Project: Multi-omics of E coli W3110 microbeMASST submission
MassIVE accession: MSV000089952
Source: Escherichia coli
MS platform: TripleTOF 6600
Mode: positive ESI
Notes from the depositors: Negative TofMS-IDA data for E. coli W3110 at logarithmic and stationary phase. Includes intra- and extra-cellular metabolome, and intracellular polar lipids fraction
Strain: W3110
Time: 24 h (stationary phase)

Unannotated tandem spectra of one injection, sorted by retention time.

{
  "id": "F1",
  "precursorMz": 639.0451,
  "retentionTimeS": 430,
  "mass_to_charge": [156.9959, 465.0479, 545.0075, 559.0940, 621.0357, 639.0452],
  "abundance": [27, 3, 3, 8, 100, 71]
}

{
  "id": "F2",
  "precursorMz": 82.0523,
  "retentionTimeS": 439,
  "mass_to_charge": [52.9980, 53.0187, 53.9388, 54.9372, 54.9970, 55.0544, 55.9353, 56.9651, 61.9852, 63.9272, 64.9268, 67.0235, 67.9971, 70.9438, 75.9849, 78.0425, 79.9419, 80.0583, 82.0517],
  "abundance": [4, 3, 24, 12, 4, 5, 5, 7, 5, 8, 14, 7, 11, 11, 5, 6, 100, 35, 9]
}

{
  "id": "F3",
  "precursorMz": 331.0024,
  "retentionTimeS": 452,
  "mass_to_charge": [98.9834, 100.9885, 174.9923, 176.9889, 248.8624, 252.9972, 254.9954, 331.0023],
  "abundance": [100, 4, 19, 58, 3, 30, 18, 24]
}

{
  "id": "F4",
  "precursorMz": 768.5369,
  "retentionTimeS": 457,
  "mass_to_charge": [376.2596, 393.2860, 398.2428, 751.4725, 751.5104, 768.5388],
  "abundance": [75, 100, 4, 10, 15, 17]
}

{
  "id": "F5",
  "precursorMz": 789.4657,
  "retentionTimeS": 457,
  "mass_to_charge": [414.2140],
  "abundance": [100]
}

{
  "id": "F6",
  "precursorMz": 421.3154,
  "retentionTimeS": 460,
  "mass_to_charge": [339.1976, 376.2599, 404.1926, 421.3207],
  "abundance": [5, 100, 4, 87]
}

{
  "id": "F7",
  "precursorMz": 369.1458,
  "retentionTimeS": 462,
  "mass_to_charge": [105.0340, 181.0824, 183.0825, 207.1081, 229.0865, 229.1225, 230.0891, 239.1546, 255.1132, 257.1169, 263.1485, 269.0851, 281.1317, 283.0878, 287.1353, 288.1476, 295.1496, 301.1403, 306.1796, 309.2033, 309.2427, 311.1134, 311.2221, 313.0699, 313.1803, 315.1398, 323.1511, 327.8190, 328.2083, 333.1476, 333.2195, 334.1500, 351.1623, 351.2014, 351.2512, 369.1479],
  "abundance": [1, 1, 1, 1, 1, 1, 1, 1, 1, 1, 1, 1, 1, 1, 1, 1, 1, 1, 1, 1, 1, 1, 1, 1, 10, 1, 1, 1, 1, 1, 1, 1, 9, 2, 1, 100]
}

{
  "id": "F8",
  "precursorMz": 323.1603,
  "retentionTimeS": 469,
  "mass_to_charge": [98.9849, 109.1003, 147.1183, 151.0727, 160.9887, 167.1009, 193.1173, 223.1919, 235.1078, 235.1573, 237.1096, 241.0884, 245.1464, 249.1486, 251.1335, 258.8656, 263.1580, 263.2003, 266.0220, 277.1140, 277.1339, 281.0553, 281.8708, 282.0510, 282.0912, 287.1969, 305.1028, 305.1329, 305.1834, 305.2084, 305.2508],
  "abundance": [9, 6, 11, 7, 7, 10, 13, 6, 20, 6, 9, 9, 9, 12, 18, 18, 18, 6, 14, 6, 9, 25, 22, 100, 33, 9, 13, 29, 16, 10, 21]
}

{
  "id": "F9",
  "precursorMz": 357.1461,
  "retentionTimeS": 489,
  "mass_to_charge": [91.0520, 105.0323, 105.0687, 115.0380, 133.0493, 147.0434, 161.0856, 197.0393, 199.1711, 200.8597, 215.0860, 217.1018, 239.1052, 249.1894, 263.1387, 268.9988, 278.1138, 291.1980, 293.1326, 294.2136, 295.1480, 297.1454, 297.9070, 303.1210, 311.1418, 311.1651, 316.0660, 316.0820, 316.1109, 321.1310, 321.1674, 325.2181, 339.1405, 340.2297, 341.0190, 357.1489],
  "abundance": [2, 16, 2, 4, 1, 1, 1, 1, 1, 2, 2, 3, 1, 2, 1, 4, 1, 2, 16, 2, 2, 1, 3, 2, 5, 1, 1, 1, 1, 3, 1, 3, 13, 1, 5, 100]
}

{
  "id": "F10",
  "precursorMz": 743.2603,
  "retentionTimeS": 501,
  "mass_to_charge": [247.0777, 261.0880, 263.0417, 281.0523, 282.0540, 355.0708, 371.0988, 383.1247, 397.1405, 398.1423, 399.1014, 431.0812, 505.1027, 743.2607],
  "abundance": [6, 3, 4, 7, 4, 4, 3, 100, 5, 5, 18, 4, 4, 24]
}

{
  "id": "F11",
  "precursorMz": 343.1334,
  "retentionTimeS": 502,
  "mass_to_charge": [77.0382, 105.0329, 163.0732, 193.1033, 221.0948, 223.0750, 302.0715, 302.1468, 307.1908, 325.0508, 325.2003, 343.1320],
  "abundance": [3, 100, 5, 5, 9, 14, 3, 6, 7, 4, 8, 65]
}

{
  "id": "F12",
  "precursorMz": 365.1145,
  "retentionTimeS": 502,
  "mass_to_charge": [135.1166, 151.1187, 155.0497, 197.1162, 201.9841, 223.0776, 237.1095, 246.0649, 247.0738, 260.0815, 277.2179, 277.7987, 289.1463, 307.1555, 319.2250, 323.9999, 324.0188, 324.0583, 324.1678, 336.1222, 337.1220, 346.8714, 347.1367, 347.1683, 365.1159],
  "abundance": [1, 1, 1, 1, 1, 1, 1, 1, 1, 1, 1, 1, 1, 3, 1, 1, 1, 2, 2, 1, 2, 1, 2, 5, 100]
}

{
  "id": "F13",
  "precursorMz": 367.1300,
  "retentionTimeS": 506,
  "mass_to_charge": [123.0409, 137.0569, 165.0909, 209.0808, 209.1161, 212.0531, 247.0727, 255.0772, 277.2170, 281.1478, 282.0778, 285.1373, 286.0237, 308.1543, 309.2108, 321.1361, 321.1522, 321.2438, 326.1472, 326.1638, 349.0695, 349.1240, 349.1478, 349.2337, 349.2722, 367.1315],
  "abundance": [1, 1, 1, 1, 1, 1, 12, 1, 1, 1, 1, 1, 1, 5, 1, 1, 1, 1, 1, 2, 1, 1, 2, 1, 1, 100]
}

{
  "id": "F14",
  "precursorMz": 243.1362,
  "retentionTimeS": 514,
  "mass_to_charge": [114.9535, 119.0863, 123.0817, 155.9787, 160.9483, 160.9868, 172.8631, 173.8627, 183.1743, 197.1290, 197.1910, 201.8628, 202.0236, 213.8930, 214.8904, 225.1222, 225.2259, 243.1341],
  "abundance": [5, 4, 1, 6, 17, 5, 5, 12, 13, 7, 2, 16, 9, 5, 11, 7, 6, 100]
}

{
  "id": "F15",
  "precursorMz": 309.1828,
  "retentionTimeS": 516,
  "mass_to_charge": [89.0592, 115.0384, 123.1186, 133.0889, 134.0862, 151.0971, 152.1001, 179.1032, 189.0927, 193.1227, 207.1050, 209.1588, 216.0890, 221.1196, 221.8592, 230.2146, 234.8744, 249.1861, 253.1418, 254.8703, 262.9192, 268.0998, 272.8818, 273.2272, 291.1215, 291.1960, 291.2356, 292.2592],
  "abundance": [5, 6, 4, 10, 6, 18, 18, 4, 4, 6, 16, 6, 4, 18, 6, 5, 5, 5, 7, 9, 5, 8, 3, 4, 3, 11, 23, 100]
}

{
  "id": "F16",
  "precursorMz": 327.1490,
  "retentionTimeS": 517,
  "mass_to_charge": [81.0330, 98.9833, 105.0340, 107.0463, 109.0604, 133.0821, 149.1311, 153.0926, 159.1208, 173.0115, 174.9930, 179.0923, 185.0108, 191.0865, 205.1062, 208.0833, 213.0529, 215.0204, 221.1229, 225.1037, 231.1096, 239.0713, 244.8808, 251.0017, 271.1340, 283.1386, 285.9052, 286.1078, 298.1103, 299.1189, 309.0703, 309.1170, 309.1431, 309.1813, 309.2386, 327.1522],
  "abundance": [2, 20, 6, 2, 2, 3, 4, 2, 4, 9, 14, 5, 5, 4, 4, 9, 4, 3, 4, 3, 3, 2, 15, 18, 4, 10, 4, 10, 4, 4, 3, 7, 6, 6, 14, 100]
}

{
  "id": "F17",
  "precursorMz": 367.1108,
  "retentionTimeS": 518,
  "mass_to_charge": [139.0759, 181.1198, 197.0792, 201.0650, 209.1204, 247.0689, 280.0873, 285.1205, 295.1490, 299.1623, 307.1407, 308.1583, 324.1366, 324.9927, 325.1546, 325.9920, 326.1498, 331.2607, 349.1466, 349.2170, 350.2770, 367.1091],
  "abundance": [3, 4, 3, 3, 5, 5, 3, 10, 4, 12, 3, 9, 4, 3, 5, 9, 100, 4, 5, 7, 4, 19]
}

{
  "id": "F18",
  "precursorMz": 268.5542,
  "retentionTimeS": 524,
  "mass_to_charge": [95.0832, 97.1026, 98.9834, 109.1037, 121.0286, 137.8663, 139.9893, 149.0221, 153.9893, 154.9689, 155.0449, 155.0553, 161.9849, 163.9587, 175.9832, 196.0552, 200.8652, 203.0686, 204.9568, 207.1101, 212.0172, 212.1161, 216.9949, 219.0649, 225.0564, 226.0163, 226.2597, 227.0170, 227.8659, 233.0381, 248.0398, 248.9711, 250.1887, 250.8749, 251.1912, 261.9765],
  "abundance": [6, 4, 71, 6, 7, 4, 15, 54, 56, 4, 7, 4, 5, 4, 59, 5, 5, 6, 13, 4, 13, 8, 5, 10, 4, 30, 6, 100, 7, 10, 14, 5, 4, 8, 11, 9]
}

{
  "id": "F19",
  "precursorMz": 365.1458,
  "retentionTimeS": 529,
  "mass_to_charge": [151.0708, 165.0871, 167.0708, 179.1044, 237.1176, 277.1510, 283.0730, 283.1290, 289.1423, 293.2117, 305.1716, 307.1503, 309.2036, 319.2226, 321.0728, 323.1981, 324.0108, 324.1526, 329.1235, 347.1768, 347.2513, 365.1490],
  "abundance": [2, 1, 1, 2, 2, 1, 1, 8, 2, 6, 4, 3, 2, 2, 1, 1, 1, 14, 1, 11, 3, 100]
}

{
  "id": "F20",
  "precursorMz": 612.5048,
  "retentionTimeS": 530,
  "mass_to_charge": [89.0597, 131.1051, 177.1124, 213.2234, 219.1590, 257.2478, 281.0511, 297.0812, 301.2739, 345.3037, 355.0715, 356.0795, 357.0711, 371.1031, 403.3419, 461.3867, 491.0486, 594.1967, 595.1412, 595.4799, 612.5047],
  "abundance": [1, 1, 1, 1, 1, 14, 3, 1, 2, 2, 4, 1, 1, 1, 6, 1, 1, 1, 1, 19, 100]
}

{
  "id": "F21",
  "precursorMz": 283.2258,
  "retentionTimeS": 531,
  "mass_to_charge": [114.9607, 133.0844, 135.1152, 149.0983, 156.8668, 171.0275, 172.8609, 195.1186, 200.8564, 200.8675, 213.8900, 228.8658, 241.8837, 250.9852, 265.1797, 265.2160, 265.2525, 267.0149, 281.0652, 283.2251],
  "abundance": [1, 2, 1, 1, 1, 1, 5, 1, 5, 4, 11, 2, 17, 1, 1, 1, 2, 2, 1, 100]
}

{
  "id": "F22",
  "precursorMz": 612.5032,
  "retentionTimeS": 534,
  "mass_to_charge": [89.0604, 131.1065, 169.1965, 213.2216, 219.1583, 223.0666, 235.1568, 257.2475, 281.0515, 297.0823, 299.0578, 301.2746, 345.3103, 355.0701, 356.0678, 357.0699, 371.1002, 403.3427, 595.1362, 595.4763, 610.6180, 612.5045],
  "abundance": [1, 1, 1, 1, 1, 1, 1, 10, 2, 3, 1, 2, 1, 5, 1, 2, 2, 7, 2, 16, 1, 100]
}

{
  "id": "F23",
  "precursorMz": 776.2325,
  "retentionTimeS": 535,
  "mass_to_charge": [223.0635, 281.0508, 297.0831, 341.0170, 355.0701, 371.1017, 389.1096, 429.0899, 445.1215, 503.1056, 519.1401, 725.1583, 741.1994, 776.2344],
  "abundance": [3, 11, 5, 3, 11, 42, 2, 15, 22, 18, 6, 1, 17, 100]
}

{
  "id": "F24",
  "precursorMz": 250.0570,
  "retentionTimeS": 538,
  "mass_to_charge": [57.0704, 72.9358, 136.9668, 144.0005, 148.9691, 149.0228, 150.9703, 164.9653, 175.9839, 176.9689, 178.9666, 180.9592, 206.9733, 208.2042, 209.0705, 217.9872, 219.9907, 220.9545, 235.0172],
  "abundance": [5, 5, 5, 18, 64, 39, 10, 16, 11, 15, 39, 7, 16, 20, 8, 41, 100, 31, 8]
}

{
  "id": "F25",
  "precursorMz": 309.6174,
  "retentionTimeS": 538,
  "mass_to_charge": [57.0699, 105.0368, 139.9685, 140.9749, 167.9960, 182.9568, 183.9602, 187.9887, 210.9423, 210.9649, 210.9817, 212.9715, 224.9857, 238.9545, 239.0156, 240.0283, 241.0291, 253.0557, 261.0001, 262.0052, 266.0426, 267.0168, 267.0299, 268.1671, 283.0070, 285.0197, 286.9851, 287.9849, 291.2661, 292.2530, 306.0023],
  "abundance": [88, 17, 30, 24, 17, 14, 100, 18, 24, 46, 27, 20, 68, 78, 36, 36, 31, 16, 16, 27, 27, 16, 16, 22, 23, 34, 40, 40, 23, 23, 23]
}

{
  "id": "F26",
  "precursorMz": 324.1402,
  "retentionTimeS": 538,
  "mass_to_charge": [95.0893, 121.0250, 149.0233, 167.0372, 183.0669, 205.0885, 241.8784, 279.0932, 279.1628, 280.0503, 281.1125, 282.3206, 283.0518, 306.2753, 307.2674, 324.1407],
  "abundance": [3, 3, 42, 1, 2, 15, 4, 4, 12, 2, 4, 2, 14, 3, 3, 100]
}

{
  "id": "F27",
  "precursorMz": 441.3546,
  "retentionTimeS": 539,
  "mass_to_charge": [149.0256, 225.1084, 301.1418, 325.1611, 344.0144, 369.1000, 381.0822, 400.0737, 400.1770, 423.0435, 423.2802, 441.3572],
  "abundance": [1, 1, 4, 1, 2, 21, 1, 6, 2, 1, 1, 100]
}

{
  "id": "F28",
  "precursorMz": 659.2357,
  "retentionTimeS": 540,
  "mass_to_charge": [291.0900, 301.1376, 381.0853, 381.1501, 381.3069, 618.3560, 659.2308],
  "abundance": [5, 4, 100, 4, 3, 9, 40]
}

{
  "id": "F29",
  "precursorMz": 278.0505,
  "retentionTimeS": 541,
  "mass_to_charge": [107.0725, 114.9902, 124.9728, 149.0234, 152.9689, 177.0924, 180.9590, 191.0188, 195.9292, 204.1095, 208.9697, 220.1738, 221.9856, 236.1809, 261.1629, 261.2408, 265.0305, 278.0505],
  "abundance": [6, 4, 5, 15, 19, 4, 53, 6, 9, 6, 100, 9, 63, 6, 3, 37, 42, 93]
}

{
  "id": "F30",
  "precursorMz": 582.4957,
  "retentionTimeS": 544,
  "mass_to_charge": [89.0590, 131.1059, 257.2458, 283.2638, 285.2797, 315.2894, 326.3033, 373.3276, 511.1444, 541.1542, 541.3029, 565.4656, 582.4938],
  "abundance": [1, 2, 8, 1, 1, 10, 3, 3, 1, 1, 1, 22, 100]
}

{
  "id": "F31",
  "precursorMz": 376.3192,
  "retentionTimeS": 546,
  "mass_to_charge": [101.0556, 109.0996, 113.0986, 115.0778, 141.0922, 143.1054, 153.1198, 171.1349, 183.1789, 199.1660, 213.1465, 267.2656, 293.1842, 299.2068, 302.1823, 330.2432, 331.1451, 333.1485, 335.1692, 335.1839, 341.2083, 341.3037, 358.2978, 359.1786, 359.3142, 360.0701, 376.3182],
  "abundance": [1, 1, 1, 2, 1, 1, 1, 2, 1, 1, 1, 2, 2, 1, 2, 2, 1, 2, 6, 1, 1, 11, 1, 2, 6, 1, 100]
}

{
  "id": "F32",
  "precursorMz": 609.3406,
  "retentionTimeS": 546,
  "mass_to_charge": [301.2757, 325.1345, 329.3158, 533.0168, 563.0674, 609.3375],
  "abundance": [3, 1, 1, 2, 3, 100]
}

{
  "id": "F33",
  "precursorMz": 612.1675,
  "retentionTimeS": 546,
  "mass_to_charge": [207.0321, 223.0644, 257.2461, 266.9966, 281.0511, 297.0825, 299.0607, 355.0698, 356.0739, 357.0691, 371.1029, 373.0737, 400.9871, 403.3472, 421.3584, 595.1400, 595.3534, 595.4822, 612.1753],
  "abundance": [3, 10, 5, 2, 30, 32, 4, 58, 4, 10, 14, 3, 2, 4, 2, 18, 6, 19, 100]
}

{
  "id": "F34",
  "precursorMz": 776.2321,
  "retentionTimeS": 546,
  "mass_to_charge": [167.0562, 221.0858, 223.0646, 266.9966, 281.0516, 297.0824, 341.0168, 355.0709, 371.1013, 389.1103, 415.0405, 429.0912, 445.1201, 503.1065, 519.1386, 725.1638, 730.1340, 735.3795, 741.2040, 776.2335],
  "abundance": [1, 1, 3, 1, 7, 2, 4, 14, 32, 2, 1, 9, 25, 12, 8, 3, 2, 1, 17, 100]
}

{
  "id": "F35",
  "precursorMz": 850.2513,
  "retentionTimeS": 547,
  "mass_to_charge": [223.0615, 266.9998, 281.0544, 297.0803, 341.0154, 355.0694, 371.1011, 389.1106, 429.0880, 445.1217, 463.1356, 503.1073, 519.1379, 577.1276, 593.1546, 815.2156, 850.2505],
  "abundance": [2, 1, 3, 3, 1, 21, 22, 1, 7, 17, 1, 4, 4, 2, 2, 14, 100]
}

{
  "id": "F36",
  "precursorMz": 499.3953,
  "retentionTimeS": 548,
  "mass_to_charge": [341.2964, 414.2719, 440.2744, 497.8448, 497.8886, 499.3976],
  "abundance": [1, 1, 1, 1, 1, 100]
}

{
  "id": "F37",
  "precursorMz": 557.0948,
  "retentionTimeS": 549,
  "mass_to_charge": [177.1126, 223.0657, 282.0520, 301.1368, 356.0677, 373.1057, 374.0994, 475.0883, 540.4204, 557.0933],
  "abundance": [1, 1, 1, 1, 1, 1, 1, 1, 2, 100]
}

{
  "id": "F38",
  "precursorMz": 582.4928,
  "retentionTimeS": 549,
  "mass_to_charge": [89.0587, 131.1058, 175.1314, 257.2475, 315.2909, 326.3021, 373.3332, 431.3718, 511.1469, 565.4692, 582.4932],
  "abundance": [2, 3, 1, 9, 10, 3, 3, 2, 1, 27, 100]
}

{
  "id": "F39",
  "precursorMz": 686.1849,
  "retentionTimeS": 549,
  "mass_to_charge": [205.1043, 207.0318, 223.0645, 257.2498, 267.0018, 281.0500, 297.0807, 341.0222, 342.0212, 355.0711, 356.0710, 371.1003, 372.0976, 373.0770, 429.0861, 430.0903, 431.0858, 445.1251, 446.1156, 482.1829, 564.0798, 645.4508, 645.4692, 651.1482, 668.1802, 669.5170, 684.3215, 686.1879],
  "abundance": [2, 1, 5, 1, 2, 6, 7, 3, 2, 25, 5, 39, 4, 2, 8, 7, 6, 5, 5, 1, 2, 4, 2, 3, 4, 2, 2, 100]
}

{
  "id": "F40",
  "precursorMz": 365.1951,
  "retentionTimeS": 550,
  "mass_to_charge": [153.0841, 165.0908, 167.0682, 173.1207, 179.1098, 181.0812, 237.1169, 249.1424, 249.1814, 305.1733, 307.1462, 324.1601, 347.1767, 347.1957, 347.2627, 348.3178, 365.1905],
  "abundance": [1, 1, 1, 1, 1, 1, 1, 1, 2, 1, 1, 10, 3, 2, 1, 1, 100]
}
